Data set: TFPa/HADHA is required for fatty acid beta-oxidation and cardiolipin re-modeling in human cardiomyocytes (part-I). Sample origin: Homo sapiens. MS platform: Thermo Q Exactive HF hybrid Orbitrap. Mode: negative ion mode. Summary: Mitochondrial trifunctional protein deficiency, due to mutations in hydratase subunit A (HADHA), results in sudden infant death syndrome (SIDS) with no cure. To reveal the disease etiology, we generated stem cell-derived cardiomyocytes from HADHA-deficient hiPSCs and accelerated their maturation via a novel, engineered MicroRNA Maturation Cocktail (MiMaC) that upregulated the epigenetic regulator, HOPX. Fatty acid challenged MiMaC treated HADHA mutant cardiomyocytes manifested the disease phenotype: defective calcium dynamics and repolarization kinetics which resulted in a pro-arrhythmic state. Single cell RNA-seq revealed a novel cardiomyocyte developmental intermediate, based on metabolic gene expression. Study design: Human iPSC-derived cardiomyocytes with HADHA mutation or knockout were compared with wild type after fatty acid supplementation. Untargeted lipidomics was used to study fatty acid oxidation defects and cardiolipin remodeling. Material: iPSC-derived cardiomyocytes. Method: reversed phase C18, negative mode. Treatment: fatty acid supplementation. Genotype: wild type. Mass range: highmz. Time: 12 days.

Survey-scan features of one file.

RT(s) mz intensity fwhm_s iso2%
289 1690.1243 1.3e5 5 59
289 1504.0653 8.4e4 2 -
289 1456.0477 4.0e4 4 20
289 1254.7650 2.0e4 3 36
289 1599.0977 1.0e5 2 50
289 1531.1469 8.4e4 4 55
289 1781.1294 2.5e4 4 -
290 1598.0940 1.0e5 2 -
290 1495.1443 6.0e4 5 43
290 1968.8902 4.2e4 3 -
290 1621.8818 3.7e4 3 -
290 1628.1501 2.8e4 3 -
290 1920.3911 2.8e4 5 -
290 1227.7500 2.6e4 2 50
290 1477.0250 2.5e4 4 -
290 1931.3900 2.3e4 4 -
290 1666.1625 2.0e4 4 -
290 1621.9324 3.6e4 1 -
291 1591.1170 6.8e4 2 -
291 1943.4052 5.1e4 3 -
291 1918.9018 4.6e4 3 -
291 1552.6277 3.4e4 3 -
291 1566.6146 3.3e4 3 -
291 1969.8951 8.0e4 5 -
291 1932.3842 7.5e4 4 -
291 1543.1509 6.4e4 4 -
291 1593.1019 5.3e4 4 -
291 1622.3882 4.8e4 3 51
291 1919.3954 4.5e4 4 -
291 1622.3389 3.1e4 3 -
291 1593.6267 2.2e4 2 -
291 1579.9817 2.1e4 2 -
291 1622.4597 1.7e4 4 -
291 1780.1310 2.4e4 6 -
292 1566.1163 2.1e4 3 -
292 1918.3948 2.4e4 4 -
292 1479.9788 1.9e4 13 -
292 1994.9041 3.9e4 2 -
292 1970.3975 1.3e5 3 -
292 1526.1161 2.8e4 3 -
